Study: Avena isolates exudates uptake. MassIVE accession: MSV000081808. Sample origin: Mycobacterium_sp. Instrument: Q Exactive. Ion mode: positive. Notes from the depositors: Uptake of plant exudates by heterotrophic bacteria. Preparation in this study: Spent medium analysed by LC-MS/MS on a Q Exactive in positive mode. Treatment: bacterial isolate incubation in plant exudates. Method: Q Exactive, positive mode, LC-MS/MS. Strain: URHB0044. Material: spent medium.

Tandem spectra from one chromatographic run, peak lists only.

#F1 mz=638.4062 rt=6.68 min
m/z|I
134.0607|78
152.0713|100
638.4079|53

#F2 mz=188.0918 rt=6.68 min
m/z|I
84.0454|33
88.0225|10
124.0764|6
142.0870|11
143.0283|5
170.0819|100
171.0853|5
188.0925|12

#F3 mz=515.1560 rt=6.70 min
m/z|I
87.0451|5
97.0292|4
213.0557|4
251.0716|5
265.0867|18
275.0728|5
279.0663|50
281.0821|10
293.0817|37
295.0993|5
303.0665|14
307.0977|26
309.1139|5
311.0923|10
320.0693|5
321.0769|76
322.0826|5
325.1086|13
335.0927|54
336.0960|5
339.0866|5
353.1033|100
354.1072|9
371.1138|19
465.1221|7
483.1319|14
497.1455|22
515.1572|88

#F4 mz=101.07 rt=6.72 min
m/z|I
59.0615|100
60.0455|5
74.0975|5
101.0718|5

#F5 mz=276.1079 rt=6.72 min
m/z|I
126.0557|21
138.0556|100
139.0589|5
144.0663|22
168.0663|37
186.0770|30
234.1863|5
257.0933|4
276.1077|11

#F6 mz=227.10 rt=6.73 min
m/z|I
70.0662|26
84.0454|4
181.0979|27
209.0929|100
210.0958|8
227.1039|16

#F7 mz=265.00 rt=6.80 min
m/z|I
70.0662|11
71.0695|4
223.9777|39
241.9884|100
256.0041|30

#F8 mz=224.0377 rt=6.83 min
m/z|I
69.0709|12
120.0450|36
120.9958|2
178.0330|27
192.0666|4
207.0697|4
224.0383|100

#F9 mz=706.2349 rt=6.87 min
m/z|I
93.1256|4
279.0653|17
281.0811|6
293.0820|19
303.0654|8
307.0981|18
311.0934|8
321.0765|49
325.1083|6
335.0924|76
353.1028|100
354.1074|8
371.1143|59
419.3415|5
459.1123|5
477.1201|6
479.1335|6
497.1465|33
515.1555|21
527.1556|5
575.9227|5
610.1926|4
615.8739|5
671.1931|18

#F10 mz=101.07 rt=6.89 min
m/z|I
59.0615|100
60.0455|5
84.0818|8
101.0719|5

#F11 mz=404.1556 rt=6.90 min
m/z|I
91.0551|39
137.0605|7
141.0193|8
193.0869|100
211.0974|79
212.1009|6
369.1207|13

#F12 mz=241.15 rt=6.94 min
m/z|I
60.0455|100
61.0489|5
90.0559|9
121.0655|5

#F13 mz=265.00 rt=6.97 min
m/z|I
223.9777|44
241.9884|100
256.0041|30

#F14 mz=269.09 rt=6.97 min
m/z|I
60.0455|100
90.0562|9
137.0463|88

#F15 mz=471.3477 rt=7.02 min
m/z|I
57.9247|2
84.9744|3
96.1276|3
121.1021|3
145.1015|4
147.1171|4
161.1330|4
175.1493|3
177.1639|3
180.0595|2
187.1494|12
205.1602|22
223.1695|16
233.1544|16
307.2268|4
395.2957|4
413.3061|6
423.3264|4
435.3291|4
453.3391|28
471.3496|100

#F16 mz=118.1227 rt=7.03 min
m/z|I
58.0662|8
59.0741|8
72.0818|22
74.0975|6
91.0550|1
100.1129|35
101.1160|2
118.1233|100

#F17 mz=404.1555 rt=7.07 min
m/z|I
91.0551|37
137.0601|13
141.0191|6
193.0867|100
211.0973|73
212.1018|5
369.1197|11

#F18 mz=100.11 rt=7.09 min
m/z|I
55.0554|40
59.0615|100
60.0456|5
83.0865|89
100.1129|32

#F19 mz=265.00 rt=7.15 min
m/z|I
223.9778|39
241.9884|100
256.0039|32

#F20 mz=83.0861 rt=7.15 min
m/z|I
53.0034|6
53.0398|4
55.0554|100
83.0865|19

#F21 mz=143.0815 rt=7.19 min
m/z|I
60.0455|4
62.0611|5
81.0458|41
83.0612|5
84.0818|5
95.0613|34
98.0608|5
101.9508|8
119.9609|5
125.0717|74
125.1079|16
137.9715|6
143.0822|100

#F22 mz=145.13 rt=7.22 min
m/z|I
60.0819|19
86.0610|100
121.9668|19

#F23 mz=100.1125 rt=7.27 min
m/z|I
55.0554|38
59.0615|6
83.0866|100
100.1130|30

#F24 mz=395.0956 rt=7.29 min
m/z|I
50.9340|1
97.9944|1
99.0357|1
174.8870|2
219.0635|11
244.0760|1
264.1873|1
395.0966|100

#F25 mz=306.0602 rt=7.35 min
m/z|I
88.0766|4
133.0619|4
190.0133|78
219.1754|85
306.0612|100

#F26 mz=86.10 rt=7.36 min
m/z|I
53.0034|34
56.9755|4
69.0346|5
69.0710|6
86.0975|100

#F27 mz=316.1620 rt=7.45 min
m/z|I
84.0454|34
101.0719|37
116.0715|29
128.0827|37
129.0666|31
143.0826|19
146.0931|100
171.0772|59
173.1294|13
201.1244|5
299.1361|10

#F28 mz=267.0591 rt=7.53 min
m/z|I
98.9853|2
134.0332|43
135.0366|4
152.0576|25
235.0692|3
267.0596|100

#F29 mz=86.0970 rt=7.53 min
m/z|I
53.0034|39
69.0710|4
86.0974|100

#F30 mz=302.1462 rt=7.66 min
m/z|I
59.0616|100
112.0514|30
244.0947|8

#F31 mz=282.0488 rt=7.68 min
m/z|I
114.9623|30
171.0244|20
282.0501|100

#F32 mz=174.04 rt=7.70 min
m/z|I
71.0613|3
87.0455|3
98.9852|21
127.0983|4
128.1012|74
128.1085|13
129.1051|10
174.0396|100

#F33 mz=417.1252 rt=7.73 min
m/z|I
134.0332|16
174.0395|100
266.0758|56

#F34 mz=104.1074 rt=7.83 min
m/z|I
58.0663|46
60.0819|16
104.1079|100

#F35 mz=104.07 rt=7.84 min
m/z|I
58.0663|100
60.0819|33
104.0716|20

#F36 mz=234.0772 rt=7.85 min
m/z|I
106.0871|5
112.0741|23
144.9937|81
212.0351|4
234.0779|100

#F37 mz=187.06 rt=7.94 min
m/z|I
83.0865|3
88.0224|29
142.0694|2
144.1388|10
187.0585|100

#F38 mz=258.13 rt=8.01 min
m/z|I
58.0663|100
84.0815|4
123.1176|34
155.0682|18
171.0633|41
258.1319|54

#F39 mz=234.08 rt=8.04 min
m/z|I
112.0741|23
144.9937|79
234.0781|100

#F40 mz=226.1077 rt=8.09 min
m/z|I
60.0456|100
90.0560|10
107.0500|5
226.1085|25

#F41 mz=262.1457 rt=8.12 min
m/z|I
104.9932|5
149.0242|4
243.1396|10
244.1363|100
245.1403|8
262.1471|25

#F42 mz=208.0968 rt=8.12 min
m/z|I
53.9002|4
56.0506|24
58.9113|4
59.0359|5
60.0455|9
70.0524|4
72.0455|28
74.0611|35
94.0655|7
107.0501|69
117.0624|5
122.0601|7
135.9404|5
145.0655|20
147.0450|28
149.0606|7
160.0759|7
161.0610|10
173.0611|8
190.0870|37
191.0718|7
192.0666|8
208.0975|100

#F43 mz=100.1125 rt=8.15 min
m/z|I
55.0554|39
59.0616|14
83.0866|100
100.1130|29

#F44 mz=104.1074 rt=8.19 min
m/z|I
58.0663|19
60.0819|15
104.1079|100

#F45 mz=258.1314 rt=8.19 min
m/z|I
58.0663|3
155.0686|30
171.0636|72
258.1325|100

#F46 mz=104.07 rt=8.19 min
m/z|I
58.0663|100
60.0820|82
104.0717|20

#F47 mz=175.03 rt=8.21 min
m/z|I
98.9849|17
128.1017|6
129.0223|25
129.1054|72
157.0171|65
175.0278|100

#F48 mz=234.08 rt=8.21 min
m/z|I
112.0741|17
144.9937|73
234.0780|100

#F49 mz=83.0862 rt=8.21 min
m/z|I
53.0033|7
55.0554|100
83.0864|16

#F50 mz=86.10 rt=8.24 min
m/z|I
53.0034|10
57.0585|13
69.0710|70
70.0662|4
86.0975|100

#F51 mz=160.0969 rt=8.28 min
m/z|I
70.0663|20
114.0556|3
114.0922|40
118.9681|3
142.0866|6
160.0976|100
